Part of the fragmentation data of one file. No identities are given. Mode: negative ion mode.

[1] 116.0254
over 25% at m/z 99.9260.
5 to 25% at m/z 116.0254 89.0148.

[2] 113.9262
over 25% at m/z 113.9264 97.9314.
up to 5% at m/z 69.9212 70.0790.

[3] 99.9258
over 25% at m/z 99.9260.
5 to 25% at m/z 83.9308.

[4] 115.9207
over 25% at m/z 99.9257 115.9207.
up to 5% at m/z 89.0144.

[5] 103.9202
over 25% at m/z 103.9202.
up to 5% at m/z 87.9250 77.9971 99.1196.

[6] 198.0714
over 25% at m/z 142.9464 98.9567 114.9516 162.8391 198.0714.
5 to 25% at m/z 170.9416 126.9516 154.9463 160.8424 141.9504 113.9552 99.9255 97.9603 78.9587.
up to 5% at m/z 96.9408.

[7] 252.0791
over 25% at m/z 184.0915.
5 to 25% at m/z 206.0735 167.0649.
up to 5% at m/z 72.0086 123.0752 129.9601 61.9546 144.8822.

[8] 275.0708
over 25% at m/z 162.0231.
5 to 25% at m/z 126.0152 62.9612 142.0639.

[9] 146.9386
over 25% at m/z 102.9489 58.9586 70.0401 70.0485.
5 to 25% at m/z 87.9250 107.0064 107.0851.
up to 5% at m/z 79.9744 56.9428.

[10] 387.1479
over 25% at m/z 180.0668 184.0918 387.1479.
5 to 25% at m/z 202.0487 163.0396 345.3767.

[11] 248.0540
over 25% at m/z 180.0666.
5 to 25% at m/z 163.0404 202.0488 119.0500.
up to 5% at m/z 93.0344 72.0090.

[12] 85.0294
over 25% at m/z 85.0294.
5 to 25% at m/z 70.0542.
up to 5% at m/z 70.0834 57.0521.

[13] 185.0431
over 25% at m/z 117.0556 59.0131.
up to 5% at m/z 140.9001.

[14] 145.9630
over 25% at m/z 126.9644 70.6504.
5 to 25% at m/z 115.9202 82.9481 81.6553.

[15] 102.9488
over 25% at m/z 58.9586 87.9251.
5 to 25% at m/z 90.8686.
up to 5% at m/z 53.9245 57.0338.

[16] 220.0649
over 25% at m/z 140.0434 139.0400 99.0451.
5 to 25% at m/z 194.8642.

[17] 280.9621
over 25% at m/z 262.9509 99.9256 280.9652 180.0290 125.9283 197.0455 181.0368 221.9556.
5 to 25% at m/z 137.0237 161.9649 221.2406 236.9764.

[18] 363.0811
over 25% at m/z 181.0365.
up to 5% at m/z 70.0582.

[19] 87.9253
over 25% at m/z 87.9251.
5 to 25% at m/z 68.9259 73.6639 71.6999 73.0944 65.7626 71.5868 50.8636.

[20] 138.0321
over 25% at m/z 109.0247 108.0218.

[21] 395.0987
over 25% at m/z 69.9539.
5 to 25% at m/z 157.8255 315.7986 60.0867.

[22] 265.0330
over 25% at m/z 197.0455 137.0242.
5 to 25% at m/z 68.9636 138.0323.

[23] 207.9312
over 25% at m/z 162.9830 118.9933 87.9251 103.9201.
5 to 25% at m/z 101.9409 106.9437 75.0029 88.9330 70.8952 145.9305 127.8700 61.9879.
up to 5% at m/z 78.9588 105.9363 104.9281 179.9364 118.9432 117.9353 123.9463 125.8733.

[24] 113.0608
over 25% at m/z 69.7237 70.5532.
5 to 25% at m/z 107.1022 50.1679 62.3749 53.8365 88.4723 60.4218 79.1517 100.2097.

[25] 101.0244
over 25% at m/z 57.0341.
5 to 25% at m/z 101.0243.

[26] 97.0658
over 25% at m/z 78.9588.
5 to 25% at m/z 79.9571 97.0657.
up to 5% at m/z 81.0344.

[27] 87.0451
over 25% at m/z 87.0451.
5 to 25% at m/z 69.0341 70.6562.
up to 5% at m/z 69.1049 56.3599 53.1226 54.2707 71.7084 69.9493.

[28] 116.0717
over 25% at m/z 99.9257.

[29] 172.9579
over 25% at m/z 154.9475.
5 to 25% at m/z 172.9579.
up to 5% at m/z 76.9697.

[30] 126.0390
over 25% at m/z 126.0383 69.9645.
5 to 25% at m/z 70.9022 88.4055 50.1738 92.5036 111.2480 65.4809 77.8061 102.6223.

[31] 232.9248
over 25% at m/z 214.9142 232.9249.

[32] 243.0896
over 25% at m/z 154.9473.
5 to 25% at m/z 61.9878 124.0071 130.0870 104.9831 116.8648.

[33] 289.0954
over 25% at m/z 243.0895 69.1951.
5 to 25% at m/z 242.0867 97.1653.
up to 5% at m/z 70.6598 56.1539.

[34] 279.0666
over 25% at m/z 68.9725.
5 to 25% at m/z 71.7008 92.8798 65.9619 120.5016 224.6597 78.4018 60.8653 83.1394 51.3424 81.7703 55.5686 81.5315.

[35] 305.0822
over 25% at m/z 61.9879.

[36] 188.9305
over 25% at m/z 109.0293.
5 to 25% at m/z 188.9304 79.9571.

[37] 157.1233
over 25% at m/z 157.1234 69.5962.
5 to 25% at m/z 77.2840 115.3447 118.1720 129.5179 85.0294.

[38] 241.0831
over 25% at m/z 152.0545 126.0389.
5 to 25% at m/z 199.0807 241.0828.
up to 5% at m/z 151.0596.

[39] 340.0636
over 25% at m/z 96.9696 78.9590.
up to 5% at m/z 212.9431 270.9686.

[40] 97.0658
over 25% at m/z 78.9588.
